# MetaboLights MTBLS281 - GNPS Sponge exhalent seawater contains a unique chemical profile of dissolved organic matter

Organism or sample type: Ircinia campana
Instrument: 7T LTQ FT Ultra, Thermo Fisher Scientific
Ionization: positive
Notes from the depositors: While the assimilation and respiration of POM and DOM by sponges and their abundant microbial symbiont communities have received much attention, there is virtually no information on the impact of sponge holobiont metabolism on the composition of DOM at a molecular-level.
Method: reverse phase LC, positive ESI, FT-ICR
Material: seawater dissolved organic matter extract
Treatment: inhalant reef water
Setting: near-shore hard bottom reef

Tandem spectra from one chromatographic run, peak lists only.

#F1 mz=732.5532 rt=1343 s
m/z	422.2164	546.0264	559.2880	560.2777	588.0897	613.6960	643.5266	652.1678	670.3262	671.2693	689.0400	713.8133	714.4421	715.1279
Rel. Int.	0.07	0.05	0.11	0.05	0.10	0.06	0.11	0.19	0.19	0.19	0.11	1.00	0.45	0.18

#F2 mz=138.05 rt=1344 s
m/z	95.9610	110.0688	119.9248	121.0275
Rel. Int.	1.00	0.14	0.20	0.13

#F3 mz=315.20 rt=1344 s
m/z	186.9950	227.1278	229.1925	241.1406	251.1154	253.0318	255.2659	259.1655	269.1207	270.0395	270.9746	272.9868	279.0567	283.1261	287.2157	297.1535	298.0772
Rel. Int.	0.05	0.08	0.05	0.17	0.05	0.04	0.06	0.06	0.12	0.04	0.07	0.06	0.10	0.07	0.10	1.00	0.10

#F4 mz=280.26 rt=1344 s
m/z	147.1083	149.0904	167.1216	193.9834	198.1019	205.1314	205.9106	207.9859	210.1284	221.0279	234.1434	238.2458	244.1557	245.1467	248.2354	251.9914	262.1505	263.1887
Rel. Int.	0.05	0.04	0.07	0.08	0.04	0.05	0.05	0.06	0.05	0.10	0.19	0.07	0.05	0.41	0.06	0.06	0.65	1.00

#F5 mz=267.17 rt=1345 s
m/z	98.8980	154.9828	207.1568	210.8763	221.1478	225.0444	231.1941	235.2322	249.1173	249.9893
Rel. Int.	0.21	0.42	0.07	1.00	0.09	0.07	0.11	0.04	0.68	0.08

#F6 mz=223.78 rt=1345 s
m/z	119.0709	148.8200	149.8953	163.1994	164.9635	176.9793	178.0384	179.0919	179.9826	180.9719	181.9843	182.8346	187.1235	194.9992	200.8258	205.0993	206.0511	207.0026
Rel. Int.	0.06	0.12	0.06	0.28	0.42	0.47	0.21	0.14	0.09	0.09	0.13	0.30	0.17	0.23	0.05	1.00	0.60	0.14

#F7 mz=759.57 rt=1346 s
m/z	267.2128	430.0555	443.4907	497.2552	509.2981	559.4124	626.1946	677.3790	679.2148	691.2086	695.6266	697.1654	714.0342	723.0408	725.8439	741.0230	741.5782	742.1680
Rel. Int.	0.22	0.27	0.29	0.11	0.12	0.25	0.33	0.28	0.43	0.14	0.10	0.29	0.16	0.11	0.17	0.17	1.00	0.45

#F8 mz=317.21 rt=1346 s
m/z	175.0450	199.1405	207.1673	211.1727	239.2513	243.2336	253.2115	255.1901	257.1651	271.1841	275.0147	289.2268	299.0493	300.0417
Rel. Int.	0.11	0.05	0.05	0.05	0.05	0.06	0.11	0.05	0.07	0.24	0.05	0.06	1.00	0.09

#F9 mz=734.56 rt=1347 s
m/z	269.3367	465.8153	543.0167	576.2105	586.1965	639.9893	646.4868	649.8433	675.2307	676.1340	688.3503	689.1293	692.4275	700.9934	702.1467	716.0756	716.6902	717.3469
Rel. Int.	0.33	0.28	0.18	0.34	0.19	0.23	0.24	0.24	0.18	0.47	0.34	0.28	0.20	0.18	0.22	1.00	0.52	0.25

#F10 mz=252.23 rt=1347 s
m/z	137.0943	162.2105	168.9895	189.2121	191.9412	206.0104	210.1628	217.1408	223.9555	233.9978	235.1793
Rel. Int.	0.06	0.05	0.05	0.08	0.05	0.07	0.08	0.60	0.10	0.70	1.00

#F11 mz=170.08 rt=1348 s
m/z	110.0932	110.9980	124.0873	124.9878	126.0120	128.0213	142.1646	151.9715	153.0536
Rel. Int.	0.16	0.22	0.16	0.06	0.06	0.37	0.07	1.00	0.08

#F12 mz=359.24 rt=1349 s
m/z	193.1509	226.1900	251.1954	271.1614	299.2738	302.9420	313.1261	314.3526	315.1013	316.2134	317.3783	323.0997	327.1136	328.6590	331.3047	341.0889	342.0506	359.2432
Rel. Int.	0.05	0.03	0.04	0.04	0.03	0.03	0.07	0.04	0.06	0.04	0.03	0.04	0.03	0.03	0.04	0.34	0.05	1.00

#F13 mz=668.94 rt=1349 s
m/z	286.2228	340.1515	450.3882	490.9027	494.4033	523.2290	541.0269	570.9804	576.1959	604.1221	605.1475	620.0410	622.5160	624.2798	625.1711	637.0678	650.1044	651.1968
Rel. Int.	0.15	0.10	0.21	0.12	0.17	0.19	0.12	0.12	0.11	0.11	0.10	0.23	0.28	0.28	0.38	0.20	0.55	1.00

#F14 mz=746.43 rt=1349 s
m/z	391.0464	409.4804	411.0103	418.0472	440.1987	544.1692	619.0840	635.2990	646.5250	648.2080	670.2985	684.3080	701.8878	714.2175	728.3065	728.9167	729.4183
Rel. Int.	0.11	0.57	0.37	0.11	0.09	0.43	0.40	0.33	0.64	0.17	0.15	0.39	0.16	0.29	1.00	0.06	0.34

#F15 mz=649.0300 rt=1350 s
m/z	339.2115	413.3347	436.2442	471.1276	473.1322	532.0666	543.5651	550.4282	567.2327	586.2489	591.4008	603.2936	604.7413	605.3652	630.1376	630.7021	631.5318	640.0081
Rel. Int.	0.43	0.26	0.43	0.34	0.37	0.28	0.44	0.53	0.36	0.42	0.27	0.48	0.55	0.34	0.94	0.79	1.00	0.46

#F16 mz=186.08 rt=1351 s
m/z	59.9239	125.9492	127.0299	138.1058	140.0663	142.0212	143.9508	158.0185	167.9405	186.0792
Rel. Int.	0.05	0.26	0.11	0.09	0.10	0.08	0.33	0.06	1.00	0.07

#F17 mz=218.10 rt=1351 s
m/z	126.0740	138.0756	146.9134	148.1493	159.1213	161.1471	168.0373	172.0623	173.0616	175.0707	176.1398	177.1163	182.0376	186.0339	189.2138	190.0885	200.0431	201.0410
Rel. Int.	0.25	0.24	0.05	0.11	0.05	0.06	0.63	0.10	0.11	0.09	0.20	0.16	0.08	0.44	0.05	0.33	1.00	0.16

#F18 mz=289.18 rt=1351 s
m/z	177.0714	187.0481	215.1337	230.2230	233.0689	243.2302	243.8889	245.2501	247.1833	253.1930	259.9678	261.1858	270.1265	271.0963	272.0605
Rel. Int.	0.04	0.04	0.06	0.07	0.06	0.12	0.06	0.05	0.15	0.04	0.07	0.04	0.08	1.00	0.07

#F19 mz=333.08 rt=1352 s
m/z	273.2176	287.2514	289.1315	297.1432	305.0325	314.1108	315.0715	318.1936
Rel. Int.	0.07	0.17	0.07	0.09	0.15	0.12	1.00	0.04

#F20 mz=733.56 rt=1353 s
m/z	281.3250	387.4124	448.2088	562.3712	634.1313	643.8745	645.2501	652.4601	653.4510	675.2987	689.3090	697.4611	715.2458
Rel. Int.	0.22	0.25	0.05	0.13	0.08	0.10	0.23	0.08	0.18	0.10	0.52	0.22	1.00

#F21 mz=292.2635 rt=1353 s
m/z	219.1995	246.2261	264.2173	274.0691	275.1953	277.3126
Rel. Int.	1.00	0.04	0.09	0.39	0.19	0.05

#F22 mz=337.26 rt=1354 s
m/z	209.1839	231.1287	232.9083	238.1673	257.2425	263.1978	278.1222	291.2169	293.1991	301.1241	309.2397	319.0950	319.9298
Rel. Int.	0.04	0.06	0.04	0.06	0.05	0.04	0.06	0.16	0.07	0.11	0.06	1.00	0.14

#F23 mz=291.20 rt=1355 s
m/z	151.0252	189.1323	207.1577	213.0682	227.1762	231.0527	235.1415	245.1183	247.2004	248.2221	249.1079	255.2408	259.3145	263.2607	273.1414	274.0319
Rel. Int.	0.04	0.04	0.08	0.04	0.08	0.07	0.05	0.25	0.07	0.08	0.09	0.05	0.06	0.12	1.00	0.11

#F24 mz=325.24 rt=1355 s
m/z	151.1663	213.1762	221.1766	227.2843	239.1505	251.1362	268.1222	269.1513	271.3017	281.1940	283.1553	284.3322	289.0791	293.0344	296.9763	307.0578	307.9106
Rel. Int.	0.05	0.06	0.17	0.05	0.40	0.04	0.27	1.00	0.05	0.05	0.04	0.04	0.08	0.13	0.07	0.93	0.06

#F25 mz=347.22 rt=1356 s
m/z	173.0117	273.3039	276.7788	283.0629	287.1215	289.0320	293.2209	301.1554	302.9091	304.2627	305.1161	311.0489	315.2751	316.0026	317.1290	319.1129	329.1040	330.2473
Rel. Int.	0.06	0.06	0.04	0.05	0.13	0.07	0.06	0.15	0.07	0.05	0.06	0.06	0.07	0.05	0.04	0.08	1.00	0.15

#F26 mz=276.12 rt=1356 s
m/z	159.0345	163.0876	168.0453	176.0993	184.0952	187.9319	217.2316	230.2119	230.9814	232.1913	234.0986	244.0356	247.2201	248.1565	249.1714	257.3027	258.1179	259.1892
Rel. Int.	0.06	0.05	0.10	0.07	0.07	0.05	0.10	0.15	0.11	0.10	0.14	0.07	0.09	0.25	0.06	0.06	1.00	0.23

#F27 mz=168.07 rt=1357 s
m/z	98.0647	108.0838	108.9133	121.8853	123.8775	124.8510	125.9438	126.9900	135.9397	137.9872	139.9640	149.9731	150.9858
Rel. Int.	0.06	0.04	0.06	0.09	0.22	0.07	1.00	0.12	0.05	0.28	0.16	0.35	0.07

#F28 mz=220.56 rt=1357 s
m/z	122.0111	136.9914	146.9143	148.0819	150.1943	161.1143	165.0900	175.1437	176.0438	177.2180	178.1160	179.0275	184.9807	192.1484	193.0762	202.0550	203.0421	204.2093
Rel. Int.	0.07	0.15	0.06	0.08	0.08	0.12	0.48	0.31	0.13	0.18	0.21	0.16	0.06	0.09	0.43	1.00	0.93	0.26

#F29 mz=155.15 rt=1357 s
m/z	72.9835	83.0316	85.0303	95.0185	98.8813	111.9464	112.9918	113.9358	119.0735	126.8959	137.0569	137.9607
Rel. Int.	1.00	0.05	0.05	0.04	0.16	0.12	0.12	0.59	0.04	0.25	0.68	0.12

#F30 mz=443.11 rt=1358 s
m/z	245.1099	251.0291	252.9677	279.2545	297.2582	315.1500	316.2214	363.1134	379.3346	380.0750	381.2210	383.1243	397.0771	399.2086	407.2038	411.2733	424.1497	425.1063
Rel. Int.	0.07	0.11	0.06	0.06	0.15	0.07	0.07	0.06	0.14	0.09	0.11	0.06	0.24	0.11	0.11	0.06	0.33	1.00

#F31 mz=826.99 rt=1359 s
m/z	517.5302	535.3759	573.2095	617.2319	619.2753	644.2784	679.5389	710.9630	736.1319	744.3913	747.8358	755.8844	778.4111	779.1095	782.4528	782.9818	808.2812	809.5750
Rel. Int.	0.31	0.15	0.21	0.31	0.14	0.21	0.31	0.14	0.41	0.38	0.35	0.46	0.67	0.31	0.17	0.57	1.00	0.41

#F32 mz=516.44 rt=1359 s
m/z	231.2731	349.2323	387.0808	389.3784	390.0069	428.4968	429.1919	443.4940	456.1395	457.0844	471.3580	473.2928	475.4280	480.1758	481.5172	498.2420	499.0668	508.3133
Rel. Int.	0.19	0.18	0.20	0.15	0.13	0.14	0.31	0.11	0.19	0.11	0.23	0.26	0.14	0.22	0.16	1.00	0.93	0.14

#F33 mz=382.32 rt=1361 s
m/z	175.0189	198.1412	206.2354	253.9477	255.0932	275.2987	291.9935	301.0166	310.0241	320.1701	322.3772	323.1123	328.3454	337.2742	338.0956	346.3424	364.1579	365.1163
Rel. Int.	0.06	0.06	0.17	0.05	0.05	0.07	0.21	0.11	0.06	0.07	0.06	0.15	0.06	0.07	0.20	0.23	1.00	0.31

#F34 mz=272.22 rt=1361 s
m/z	89.9298	145.9008	151.0969	160.0968	198.0566	211.0779	211.9199	214.1209	226.1434	228.0111	230.0699	231.0453	240.1028	244.0243	244.9100	254.0871	254.9772	257.9874
Rel. Int.	0.32	0.08	0.08	0.06	0.08	0.12	0.14	0.14	0.27	0.13	0.16	0.08	0.17	0.21	0.07	1.00	0.20	0.07

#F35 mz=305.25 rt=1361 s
m/z	163.0610	199.2211	205.9164	241.1582	243.1512	245.0816	246.8990	249.0620	250.9985	259.2124	260.1400	261.0584	269.2493	273.0297	277.1415	278.2111	287.0404	288.1182
Rel. Int.	0.05	0.05	0.05	0.04	0.04	0.04	0.09	0.05	0.04	0.14	0.06	0.14	0.07	0.04	0.04	0.05	1.00	0.27

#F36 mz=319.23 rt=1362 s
m/z	193.1346	222.9083	257.1540	259.1042	259.9914	273.2390	275.2382	277.1038	282.9537	291.0889	301.1604	302.1187
Rel. Int.	0.04	0.06	0.04	0.06	0.05	0.13	0.15	0.06	0.07	0.07	1.00	0.13

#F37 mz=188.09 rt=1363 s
m/z	84.0102	90.0437	110.9653	125.9965	128.1148	129.0871	129.9620	142.0207	145.9609	147.0884	155.8536	160.1532	170.0098	173.0198
Rel. Int.	0.10	0.08	0.09	0.24	0.14	0.10	0.04	0.13	0.22	0.11	0.09	0.06	1.00	0.16

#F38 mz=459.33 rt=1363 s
m/z	267.2556	295.0887	301.0324	331.0724	331.9114	368.7676	395.3748	400.2198	403.0052	412.9970	415.4460	423.1821	424.1450	426.9536	440.2455	441.1623	441.9746	442.5023
Rel. Int.	0.04	0.05	0.04	0.10	0.09	0.05	0.05	0.09	0.05	0.20	0.21	0.26	0.04	0.05	0.19	1.00	0.22	0.08

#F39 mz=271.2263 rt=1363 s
m/z	151.0506	201.0207	209.1614	211.0456	215.1786	225.1725	226.1379	227.2378	229.2588	238.9826	243.0955	243.9674	253.0762	254.0677
Rel. Int.	0.04	0.07	0.06	0.12	0.05	0.19	0.07	0.06	0.15	0.05	0.22	0.11	1.00	0.09

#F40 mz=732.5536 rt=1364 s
m/z	327.2464	346.0015	420.4174	429.3947	451.2822	479.1617	485.2091	496.4572	542.8102	606.0090	633.1673	635.9479	672.3718	675.2971	696.2107	697.2218	713.9788	714.5336
Rel. Int.	0.27	0.49	0.33	0.78	0.28	0.41	0.24	0.23	0.38	0.76	0.29	0.27	0.31	1.00	0.27	0.54	0.79	0.19

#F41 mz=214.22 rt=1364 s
m/z	128.0571	130.0327	143.9628	158.1103	170.0089	172.8943	186.0460	195.9411	197.0399	199.1411
Rel. Int.	0.13	1.00	0.11	0.32	0.07	0.40	0.14	0.62	0.12	0.04

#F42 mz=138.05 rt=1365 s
m/z	56.0305	81.8671	95.8986	96.9056	109.9043	119.9983	120.8761	122.0275
Rel. Int.	0.04	0.06	1.00	0.18	0.31	0.25	0.16	0.04

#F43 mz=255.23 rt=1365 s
m/z	171.0985	177.1064	181.0609	195.1198	199.0775	209.0958	210.9700	213.0537	219.2182	223.1709	226.9535	237.0587	238.0169	240.0997	255.2270
Rel. Int.	0.06	0.05	0.07	0.04	0.04	0.08	0.04	0.08	0.18	0.07	0.11	1.00	0.11	0.06	0.20

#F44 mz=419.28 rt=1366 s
m/z	261.1374	315.6662	337.3631	347.2038	359.1783	372.9860	374.1140	375.1847	383.1300	384.2193	401.1240	402.0673
Rel. Int.	0.06	0.05	0.05	0.04	0.08	0.05	0.05	0.05	0.16	0.11	1.00	0.12

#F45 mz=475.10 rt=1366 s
m/z	329.3550	347.2101	410.9955	419.3058	429.0984	430.2722	431.1709	431.9130	432.5264	433.2332	438.9443	442.9899	453.9911	456.2745	457.0627	457.6750	458.2751	466.1667
Rel. Int.	0.05	0.06	0.07	0.06	0.13	0.20	0.17	0.08	0.07	0.07	0.05	0.10	0.05	0.26	1.00	0.05	0.10	0.05

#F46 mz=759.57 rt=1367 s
m/z	363.3396	391.3442	455.0319	547.3300	555.7570	599.7864	625.3751	631.1998	640.1437	643.3792	657.2086	682.3585	688.3661	701.4570	714.7701	724.4067	740.5725	741.7552
Rel. Int.	0.46	0.22	0.14	0.54	0.18	0.22	0.15	0.26	0.24	0.37	0.80	0.77	0.22	0.47	0.35	0.38	1.00	0.23

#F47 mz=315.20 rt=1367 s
m/z	201.1561	217.0808	227.2668	232.1819	235.1864	241.1378	255.1426	261.0940	269.1127	270.0625	271.1807	279.1302	283.1015	287.0757	297.1032	298.2069
Rel. Int.	0.04	0.07	0.06	0.05	0.05	0.19	0.16	0.06	0.29	0.07	0.05	0.10	0.05	0.13	1.00	0.13

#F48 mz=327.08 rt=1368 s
m/z	152.9335	215.0008	215.9993	227.0073	227.9898	229.1149	232.9539	234.0567	250.9855	267.2738	268.0846	269.1851	281.2111	283.0218	291.1439	299.1186	309.1277	310.1915
Rel. Int.	0.17	0.78	0.12	0.06	0.26	0.55	0.62	0.08	0.11	0.06	0.06	0.10	0.19	0.07	0.19	0.09	1.00	0.06

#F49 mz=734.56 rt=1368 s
m/z	291.9954	362.2210	364.9622	377.4226	430.5272	446.2923	575.1992	580.2164	604.2831	654.2642	663.0330	673.2498	691.3047	699.1710	716.0157	716.5303	717.3608
Rel. Int.	0.16	0.08	0.36	0.18	0.07	0.16	0.11	0.29	0.08	0.26	0.23	0.13	0.51	0.18	1.00	0.94	0.43

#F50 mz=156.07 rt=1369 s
m/z	72.9552	93.9465	109.8918	113.9660	126.1208	128.0521	137.9657	139.0664	141.1756
Rel. Int.	0.24	0.04	0.32	1.00	0.09	0.14	0.91	0.13	0.05

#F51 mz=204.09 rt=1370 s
m/z	125.9529	138.0696	148.0795	161.9330	167.9837	176.0679	185.9455	186.9753	187.9863	189.0623
Rel. Int.	0.58	0.11	0.05	0.05	0.35	0.08	0.86	0.05	0.04	1.00

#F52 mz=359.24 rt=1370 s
m/z	215.1847	217.2604	226.2786	237.1510	275.3016	299.0771	301.1955	303.3540	313.0504	316.2733	317.3098	323.1216	327.2647	331.1534	340.1523	341.1136	342.0015	359.2411
Rel. Int.	0.03	0.04	0.02	0.02	0.02	0.05	0.04	0.03	0.10	0.04	0.08	0.09	0.04	0.05	0.03	0.44	0.09	1.00

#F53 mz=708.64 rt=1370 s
m/z	416.0160	460.9862	486.9222	494.2052	545.0563	568.4742	574.2650	581.3297	593.4882	645.4127	650.7806	665.4462	668.3170	668.8266	672.2169	690.0449	690.6756	691.5057
Rel. Int.	0.40	0.36	0.68	0.28	0.66	0.40	0.44	0.36	0.65	1.00	0.29	0.92	0.72	0.70	0.30	0.95	0.52	0.85

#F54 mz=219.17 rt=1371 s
m/z	177.1512	191.1771	201.0939	203.0991
Rel. Int.	0.04	0.05	0.11	1.00

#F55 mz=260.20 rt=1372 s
m/z	200.9970	204.0970	219.2370	232.1410	242.0773	243.0961	245.0563
Rel. Int.	0.05	1.00	0.04	0.05	0.26	0.06	0.05

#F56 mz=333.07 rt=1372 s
m/z	175.1645	247.0676	270.1531	271.0774	287.0672	288.2951	289.2193	290.0191	297.1331	305.1889	314.1320	315.0882	316.1508
Rel. Int.	0.04	0.04	0.06	0.08	0.14	0.11	0.04	0.07	0.17	0.05	0.16	1.00	0.05

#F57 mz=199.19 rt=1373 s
m/z	68.9375	71.9859	82.9737	83.9293	96.1051	98.0528	106.8555	107.9446	114.0104	121.0055	122.0482	129.0645	139.0285	157.0618	158.1802	181.0722	181.9932	184.1001
Rel. Int.	0.10	0.12	0.13	0.13	0.10	0.26	0.13	0.14	0.07	0.07	0.07	0.13	0.09	0.30	0.09	1.00	0.28	0.09

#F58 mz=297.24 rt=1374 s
m/z	233.1476	237.2675	241.0651	251.1035	252.0731	255.0799	261.2448	265.1866	269.1582	279.0784	280.1098
Rel. Int.	0.06	0.08	0.15	0.07	0.07	0.05	0.14	0.07	0.11	1.00	0.12

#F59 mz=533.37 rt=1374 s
m/z	261.0621	307.3450	318.0621	357.3221	368.0178	374.1710	415.1341	454.2610	469.1905	487.1193	489.4167	497.0956	500.6998	501.2555	515.1356	516.4402	523.9761
Rel. Int.	0.06	0.06	0.06	0.06	0.07	0.11	0.11	0.06	0.10	0.28	0.28	0.08	0.05	0.09	1.00	0.06	0.07

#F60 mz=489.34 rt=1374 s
m/z	233.1800	285.1949	311.7485	319.1598	336.4098	361.8766	386.0630	413.2502	420.9228	430.2661	442.9887	445.2094	453.0515	453.7867	460.9230	471.1482	472.0924	479.5858
Rel. Int.	0.08	0.07	0.07	0.07	0.06	0.07	0.06	0.12	0.08	0.10	0.18	0.14	0.34	0.08	0.07	1.00	0.38	0.06

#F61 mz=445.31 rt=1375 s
m/z	287.9452	299.3025	312.9775	326.8790	333.0832	365.2280	381.1623	385.2477	399.1157	409.3654	413.1934	414.2107	417.3381	421.8370	427.1280	428.1837	429.1167	429.8756
Rel. Int.	0.11	0.13	0.10	0.07	0.12	0.08	0.11	0.15	0.30	0.16	0.10	0.20	0.08	0.09	1.00	0.20	0.10	0.16

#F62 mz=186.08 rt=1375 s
m/z	60.0792	126.0405	127.0602	137.9774	142.0348	143.9341	158.0528	167.9562
Rel. Int.	0.05	0.18	0.06	0.10	0.07	0.23	0.08	1.00

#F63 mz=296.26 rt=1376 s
m/z	135.0197	238.0192	241.0713	251.0916	254.2285	255.1509	261.0965	268.1226	278.0210	279.1940
Rel. Int.	0.06	0.08	0.06	0.05	0.07	0.07	0.21	0.08	0.37	1.00

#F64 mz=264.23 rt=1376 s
m/z	95.1111	109.0605	123.0114	149.0686	178.0247	194.1586	205.1277	206.2020	208.1518	219.0426	220.0836	222.1197	228.0738	232.2802	235.9979	240.9767	246.1482	247.1165
Rel. Int.	0.08	0.13	0.07	0.16	0.05	0.09	1.00	0.08	0.08	0.11	0.09	0.05	0.11	0.07	0.19	0.08	0.78	0.13

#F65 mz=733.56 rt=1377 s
m/z	247.1895	393.1220	449.5303	477.2838	528.2020	551.1508	558.3804	564.1194	599.3007	671.2078	671.9101	689.3274	697.0432	706.7214	715.2396	716.3708
Rel. Int.	0.06	0.10	0.08	0.13	0.11	0.15	0.10	0.24	0.22	0.38	0.32	0.19	0.04	0.36	1.00	0.06

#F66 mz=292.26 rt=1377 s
m/z	192.2362	219.1398	237.1058	246.0294	247.2644	265.1526	274.1242	275.0528
Rel. Int.	0.05	1.00	0.08	0.08	0.05	0.04	0.37	0.12

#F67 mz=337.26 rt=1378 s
m/z	197.1468	238.2225	263.3040	272.9067	275.2863	279.1277	291.1758	292.0953	293.0636	295.1652	301.1256	305.1121	307.0399	309.2696	319.0282	320.1049
Rel. Int.	0.04	0.05	0.04	0.04	0.04	0.07	0.14	0.09	0.10	0.07	0.14	0.07	0.05	0.09	1.00	0.13

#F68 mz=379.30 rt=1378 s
m/z	133.0107	229.0195	239.1447	262.8207	273.1918	317.3306	319.0704	333.1743	334.2721	335.3036	336.3642	337.1895	343.2161	347.0634	350.8548	352.0710	361.1584	362.1971
Rel. Int.	0.15	0.07	0.20	0.08	0.07	0.07	0.10	0.16	0.08	0.18	0.08	0.05	0.10	0.08	0.10	0.08	1.00	0.24

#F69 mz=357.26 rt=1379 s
m/z	214.9569	233.0672	244.1529	269.1355	275.3141	283.2050	284.0869	295.2988	297.1933	298.1143	311.2345	312.1522	313.0247	315.2670	321.2838	325.0836	339.0874	340.1519
Rel. Int.	0.08	0.10	0.08	0.14	0.12	0.08	0.09	0.10	0.17	0.10	0.17	0.17	0.15	0.17	0.35	0.20	1.00	0.26

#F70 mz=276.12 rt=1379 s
m/z	164.0719	190.0458	202.0542	204.0951	208.0086	216.1164	217.1143	218.2238	219.1747	220.1578	230.2241	230.9590	234.1415	243.9564	248.0983	257.2206	258.0798	259.1300
Rel. Int.	0.07	0.08	0.09	0.16	0.08	0.17	0.13	0.08	0.08	0.10	0.22	0.10	0.11	0.09	0.26	0.09	1.00	0.16

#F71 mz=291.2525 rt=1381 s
m/z	89.0499	133.0016	151.0047	167.0714	202.1530	208.0639	229.0793	230.1285	231.1254	232.1127	235.1363	245.1714	246.0284	247.2617	249.0413	263.0893	273.0818	274.2436
Rel. Int.	0.11	0.35	1.00	0.04	0.07	0.06	0.12	0.04	0.12	0.07	0.05	0.13	0.10	0.08	0.06	0.14	0.83	0.06

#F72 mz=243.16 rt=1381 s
m/z	112.9510	122.1221	167.2154	168.9697	172.1797	185.0451	187.1176	197.1538	198.0521	199.2083	199.9876	200.9616	211.0085	214.1969	215.0786	225.0201	225.9461
Rel. Int.	0.35	0.04	0.05	1.00	0.07	0.07	0.05	0.18	0.13	0.07	0.04	0.18	0.21	0.04	0.10	0.94	0.14

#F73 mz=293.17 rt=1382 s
m/z	127.0039	149.0125	152.0111	165.8478	166.8688	219.1473	220.1782	233.1190	237.1741	247.1705	248.2572	249.1359	257.0289	265.1615	265.9328	274.2089	275.0092	276.1341
Rel. Int.	0.12	0.48	0.05	0.05	0.16	0.37	0.27	0.13	0.16	0.11	0.08	0.07	0.16	0.06	0.07	0.08	1.00	0.11

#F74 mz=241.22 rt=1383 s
m/z	80.8842	94.9967	96.9922	106.8633	108.9096	121.0000	123.0685	135.0197	149.0700	163.1449	167.2191	185.2013	205.1826	209.1096	213.1574	222.9893	224.1048	241.2161
Rel. Int.	0.26	0.17	0.10	0.09	0.51	0.17	0.32	0.28	0.28	0.17	0.10	0.14	0.34	0.17	0.23	1.00	0.15	0.72
